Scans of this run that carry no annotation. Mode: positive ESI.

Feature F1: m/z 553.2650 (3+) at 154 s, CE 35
top (over 60%): [690.549]
high (25 to 60%): [575.495, 632.002, 676.455, 701.671]
mid (5 to 25%): [538.439, 541.553, 542.154, 621.882, 733.102]

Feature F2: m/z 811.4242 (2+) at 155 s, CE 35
top (over 60%): [736.948]
high (25 to 60%): [680.377]
mid (5 to 25%): [666.465, 722.871, 728.183, 788.310, 793.789, 1066.399, 1165.523, 1222.552]

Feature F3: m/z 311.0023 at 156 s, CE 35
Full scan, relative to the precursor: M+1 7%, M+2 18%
top (over 60%): [247.065, 283.016]
high (25 to 60%): [245.031, 268.968]
mid (5 to 25%): [204.082, 205.016, 246.034, 248.135, 268.005, 282.254]

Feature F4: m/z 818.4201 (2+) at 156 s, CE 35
top (over 60%): [680.034, 736.215, 777.971, 787.088, 1164.525]
high (25 to 60%): [736.942, 786.337, 1165.516]
mid (5 to 25%): [801.135, 1065.457]

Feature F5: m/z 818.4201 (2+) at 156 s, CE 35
top (over 60%): [736.535, 786.597]
high (25 to 60%): [680.015, 777.841, 1164.465]
mid (5 to 25%): [722.631, 778.477, 800.928, 1065.379, 1165.536]

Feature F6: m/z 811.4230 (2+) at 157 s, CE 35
top (over 60%): [736.927]
high (25 to 60%): [680.410]
mid (5 to 25%): [666.311, 722.777, 728.071, 788.343, 793.659, 1164.517, 1165.540, 1222.598]

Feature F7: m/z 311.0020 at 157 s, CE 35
top (over 60%): [283.010]
high (25 to 60%): [245.080, 247.049, 268.962]
mid (5 to 25%): [204.040, 205.117, 246.072, 248.025, 267.927, 282.010]

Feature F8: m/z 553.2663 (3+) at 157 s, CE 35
top (over 60%): [690.520]
high (25 to 60%): [425.965, 541.723, 575.387, 622.009, 632.059, 676.516, 701.575]
mid (5 to 25%): [457.174, 733.073]

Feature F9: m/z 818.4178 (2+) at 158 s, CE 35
top (over 60%): [778.050, 786.589]
high (25 to 60%): [679.804, 680.446, 736.267, 737.032, 1164.462, 1165.513]
mid (5 to 25%): [801.203, 1065.416]

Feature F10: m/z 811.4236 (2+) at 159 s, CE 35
top (over 60%): [736.776]
high (25 to 60%): [680.185, 737.475]
mid (5 to 25%): [666.456, 680.933, 722.933, 788.495, 793.979, 1165.542, 1222.416]

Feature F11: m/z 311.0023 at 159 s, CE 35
top (over 60%): [247.056, 283.040]
high (25 to 60%): [245.084, 268.946]
mid (5 to 25%): [204.005, 205.073, 246.137, 248.134, 267.931, 282.240]

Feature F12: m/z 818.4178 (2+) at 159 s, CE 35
top (over 60%): [736.527, 786.603]
high (25 to 60%): [680.026, 777.808, 1164.550]
mid (5 to 25%): [665.992, 778.497, 1065.492, 1165.593, 1221.444]

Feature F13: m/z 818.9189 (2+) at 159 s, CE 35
top (over 60%): [786.670]
high (25 to 60%): [679.798, 680.537, 736.278, 737.062, 777.813, 1164.534]
mid (5 to 25%): [778.597, 801.130, 1165.508]

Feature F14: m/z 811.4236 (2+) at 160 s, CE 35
top (over 60%): [680.229, 736.736]
high (25 to 60%): [737.447, 788.493]
mid (5 to 25%): [666.247, 680.981, 723.011, 1164.648, 1165.533, 1222.528]

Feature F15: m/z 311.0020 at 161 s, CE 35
top (over 60%): [247.048, 283.042]
high (25 to 60%): [245.124, 268.959]
mid (5 to 25%): [204.097, 205.074, 246.074, 248.136, 268.001, 282.138]

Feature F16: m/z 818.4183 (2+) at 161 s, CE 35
top (over 60%): [736.576, 786.605]
high (25 to 60%): [680.063, 778.011, 1164.536]
mid (5 to 25%): [665.973, 801.204, 1065.416, 1165.585, 1221.486]

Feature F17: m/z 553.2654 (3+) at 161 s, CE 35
top (over 60%): [690.574]
high (25 to 60%): [457.086, 541.809, 575.319, 631.710, 632.467, 676.620, 691.557, 701.520, 732.936]

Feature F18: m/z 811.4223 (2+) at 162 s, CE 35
top (over 60%): [736.770]
high (25 to 60%): [680.192, 737.457]
mid (5 to 25%): [666.238, 680.907, 722.847, 788.491, 793.661, 1165.542, 1222.686]

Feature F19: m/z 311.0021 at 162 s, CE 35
top (over 60%): [247.066, 283.042]
high (25 to 60%): [245.140, 268.968]
mid (5 to 25%): [202.989, 205.037, 246.124, 248.123, 268.003, 282.203]

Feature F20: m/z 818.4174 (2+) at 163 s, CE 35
top (over 60%): [786.601]
high (25 to 60%): [680.016, 736.331, 778.272, 1164.483]
mid (5 to 25%): [666.032, 736.975, 777.635, 801.093, 1165.487]

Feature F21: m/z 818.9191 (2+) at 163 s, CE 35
top (over 60%): [680.038, 736.382, 777.793, 786.441, 787.137, 1164.503]
high (25 to 60%): [736.995, 778.593, 801.027, 1165.501]

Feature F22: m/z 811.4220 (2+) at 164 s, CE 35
top (over 60%): [736.773]
high (25 to 60%): [680.214, 737.485, 788.535]
mid (5 to 25%): [666.477, 681.001, 723.065, 793.560, 1164.528, 1165.600]

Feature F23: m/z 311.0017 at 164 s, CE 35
top (over 60%): [247.084, 282.984]
high (25 to 60%): [245.091, 268.955]
mid (5 to 25%): [203.978, 205.000, 246.157, 248.111, 267.929, 282.163]

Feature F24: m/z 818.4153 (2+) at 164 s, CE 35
top (over 60%): [680.044, 736.250, 786.363, 787.032, 1164.466]
high (25 to 60%): [736.991, 777.767, 778.535, 801.123, 1165.499]

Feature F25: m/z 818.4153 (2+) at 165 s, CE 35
top (over 60%): [736.510, 786.575]
high (25 to 60%): [680.005, 778.004, 1164.450]
mid (5 to 25%): [666.074, 744.358, 800.989, 1065.367, 1165.491]

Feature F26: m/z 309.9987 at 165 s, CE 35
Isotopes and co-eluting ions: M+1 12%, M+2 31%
top (over 60%): [282.001]
high (25 to 60%): [244.082, 246.043, 267.957]
mid (5 to 25%): [177.122, 202.011, 204.068, 208.169, 245.281, 247.132]

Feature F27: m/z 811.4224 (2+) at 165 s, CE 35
top (over 60%): [736.929]
high (25 to 60%): [680.348]
mid (5 to 25%): [666.230, 722.946, 788.310, 793.651, 1066.503, 1164.536, 1165.513, 1166.550]

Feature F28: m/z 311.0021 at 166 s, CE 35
top (over 60%): [283.004]
high (25 to 60%): [245.057, 247.075, 268.972]
mid (5 to 25%): [202.990, 204.012, 204.968, 246.132, 267.958, 281.991]

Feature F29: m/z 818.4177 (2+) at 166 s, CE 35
top (over 60%): [786.577]
high (25 to 60%): [680.028, 736.281, 736.952, 777.864, 1164.546]
mid (5 to 25%): [744.349, 778.471, 801.174, 1165.561]

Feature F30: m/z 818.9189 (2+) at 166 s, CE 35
top (over 60%): [736.490, 786.626]
high (25 to 60%): [679.823, 777.823, 1164.406, 1165.516]
mid (5 to 25%): [680.562, 744.551, 778.524, 1065.444]

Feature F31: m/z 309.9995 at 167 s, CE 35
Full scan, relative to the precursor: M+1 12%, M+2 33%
top (over 60%): [281.990]
high (25 to 60%): [244.122, 246.062, 267.993]
mid (5 to 25%): [202.047, 204.006, 209.245, 245.228, 247.123]
low (up to 5%): [177.066]

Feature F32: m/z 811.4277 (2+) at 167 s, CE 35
top (over 60%): [736.784]
high (25 to 60%): [680.517, 737.442]
mid (5 to 25%): [666.248, 679.911, 722.918, 788.446, 789.100, 1066.493, 1165.515]

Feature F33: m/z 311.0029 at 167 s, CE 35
top (over 60%): [283.045]
high (25 to 60%): [245.080, 247.071, 269.042]
mid (5 to 25%): [203.115, 205.023, 246.139, 248.057, 268.009, 282.198]

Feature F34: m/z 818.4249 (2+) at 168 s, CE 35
top (over 60%): [736.524, 786.586]
high (25 to 60%): [679.981, 778.097, 1164.471]
mid (5 to 25%): [666.025, 744.548, 1065.431, 1165.488, 1221.578]

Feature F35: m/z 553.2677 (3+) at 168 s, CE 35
top (over 60%): [541.969, 690.361, 691.053]
high (25 to 60%): [533.526, 575.581, 622.005, 631.747, 632.461, 676.479, 701.631]

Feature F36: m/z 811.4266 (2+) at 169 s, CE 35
top (over 60%): [736.840]
high (25 to 60%): [680.250, 737.538]
mid (5 to 25%): [666.245, 681.000, 722.755, 788.556, 793.571, 1066.451, 1165.522]

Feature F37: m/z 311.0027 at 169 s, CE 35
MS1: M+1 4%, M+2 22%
top (over 60%): [247.110, 283.012]
high (25 to 60%): [245.100, 268.950]
mid (5 to 25%): [203.046, 205.118, 246.142, 248.163, 267.905, 282.122]

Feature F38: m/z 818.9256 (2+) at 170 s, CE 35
top (over 60%): [736.262, 778.026, 786.345, 787.018]
high (25 to 60%): [679.753, 680.414, 736.870, 1164.540]
mid (5 to 25%): [666.012, 1165.546]

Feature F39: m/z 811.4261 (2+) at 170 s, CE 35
top (over 60%): [736.958]
high (25 to 60%): [680.382]
mid (5 to 25%): [666.506, 722.788, 788.287, 788.986, 793.729, 1066.426, 1164.534, 1165.558]

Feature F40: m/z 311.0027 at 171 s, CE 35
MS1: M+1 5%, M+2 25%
top (over 60%): [282.980]
high (25 to 60%): [245.034, 247.022, 269.060]
mid (5 to 25%): [205.042, 210.116, 246.118, 248.064, 267.974, 282.177]

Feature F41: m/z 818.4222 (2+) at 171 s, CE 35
top (over 60%): [736.520, 786.636]
high (25 to 60%): [680.049, 777.785, 1164.527]
mid (5 to 25%): [666.058, 778.525, 801.112, 1065.431, 1165.551]

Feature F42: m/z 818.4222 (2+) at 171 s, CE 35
top (over 60%): [680.000, 736.534, 786.581]
high (25 to 60%): [777.868, 1164.508]
mid (5 to 25%): [722.569, 801.147, 1065.536, 1165.565, 1221.491]

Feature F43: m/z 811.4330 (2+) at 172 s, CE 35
top (over 60%): [736.809]
high (25 to 60%): [680.224, 737.431]
mid (5 to 25%): [666.162, 680.862, 722.872, 788.467, 793.657, 1164.618, 1165.512]

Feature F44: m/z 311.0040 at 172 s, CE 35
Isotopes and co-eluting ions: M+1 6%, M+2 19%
top (over 60%): [247.094, 282.971]
high (25 to 60%): [245.056, 268.997]
mid (5 to 25%): [203.019, 205.051, 246.297, 248.138, 267.909, 282.145]

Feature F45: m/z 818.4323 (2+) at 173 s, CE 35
top (over 60%): [736.584, 786.618]
high (25 to 60%): [679.790, 777.769, 1164.566]
mid (5 to 25%): [665.987, 680.425, 778.419, 1065.545, 1165.543]

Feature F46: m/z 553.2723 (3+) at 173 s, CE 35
top (over 60%): [575.408, 690.270, 690.902]
high (25 to 60%): [425.850, 532.243, 541.719, 542.540, 631.738, 632.573, 676.408]

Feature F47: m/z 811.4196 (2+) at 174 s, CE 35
top (over 60%): [736.797]
high (25 to 60%): [680.324, 737.557]
mid (5 to 25%): [666.214, 681.102, 722.831, 788.374, 793.804, 1165.557, 1222.544]

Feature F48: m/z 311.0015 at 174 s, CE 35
top (over 60%): [283.088]
high (25 to 60%): [245.136, 247.032, 268.993]
mid (5 to 25%): [205.026, 210.129, 246.157, 248.111, 268.135, 282.064]

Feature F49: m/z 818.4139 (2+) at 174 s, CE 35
top (over 60%): [736.511, 786.613]
high (25 to 60%): [679.782, 778.026, 1164.550]
mid (5 to 25%): [666.027, 680.413, 801.046, 1065.450, 1165.679]

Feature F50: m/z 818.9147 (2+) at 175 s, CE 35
top (over 60%): [786.612]
high (25 to 60%): [679.730, 736.554, 777.812, 778.552, 1164.564]
mid (5 to 25%): [680.474, 722.568, 1165.537, 1221.507]

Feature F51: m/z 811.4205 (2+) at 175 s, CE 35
top (over 60%): [736.792]
high (25 to 60%): [680.485, 737.550]
mid (5 to 25%): [666.261, 679.803, 722.969, 788.474, 794.180, 1164.522, 1165.547]

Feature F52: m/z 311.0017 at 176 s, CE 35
top (over 60%): [283.034]
high (25 to 60%): [245.080, 247.035, 269.010]
mid (5 to 25%): [204.068, 205.099, 246.115, 248.112, 267.975, 282.021]

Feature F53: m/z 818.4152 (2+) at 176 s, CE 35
top (over 60%): [786.606]
high (25 to 60%): [680.017, 736.238, 777.831, 1164.534]
mid (5 to 25%): [736.911, 744.394, 1065.478, 1165.696, 1221.539]

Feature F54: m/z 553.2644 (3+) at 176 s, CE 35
top (over 60%): [541.830, 575.446, 632.009, 690.305, 691.081]
high (25 to 60%): [533.550, 621.964, 677.006, 701.543, 733.083]

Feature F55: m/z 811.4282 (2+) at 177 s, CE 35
top (over 60%): [736.788]
high (25 to 60%): [680.252, 737.458]
mid (5 to 25%): [666.215, 680.989, 722.837, 788.337, 789.010, 1164.477, 1165.520]

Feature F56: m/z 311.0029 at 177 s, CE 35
top (over 60%): [282.981]
high (25 to 60%): [245.026, 247.031, 269.002]
mid (5 to 25%): [202.989, 204.083, 204.938, 246.015, 248.152, 267.899]

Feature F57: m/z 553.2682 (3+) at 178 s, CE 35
top (over 60%): [631.970, 690.491]
high (25 to 60%): [541.744, 701.524]
mid (5 to 25%): [425.970, 481.511, 575.218, 676.463, 733.039, 746.952]

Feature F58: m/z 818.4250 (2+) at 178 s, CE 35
top (over 60%): [736.525, 786.316]
high (25 to 60%): [679.786, 777.854, 786.945, 801.037, 1065.468, 1164.486]
mid (5 to 25%): [680.462, 1221.591]

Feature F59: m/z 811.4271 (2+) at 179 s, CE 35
top (over 60%): [736.758]
high (25 to 60%): [680.239, 737.471]
mid (5 to 25%): [666.259, 680.973, 722.802, 788.548, 1066.435, 1165.529, 1222.544]

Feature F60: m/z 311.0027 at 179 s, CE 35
top (over 60%): [247.112, 282.974]
high (25 to 60%): [245.049, 269.026]
mid (5 to 25%): [204.079, 205.056, 246.168, 248.210, 267.952, 282.146]

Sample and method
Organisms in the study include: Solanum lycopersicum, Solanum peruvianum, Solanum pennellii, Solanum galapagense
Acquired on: LTQ-FT (Thermo Fisher Scientific)
Sample: organism: Solanum pimpinellifolium; tissue: fruit; cultivar: LA1589
Project: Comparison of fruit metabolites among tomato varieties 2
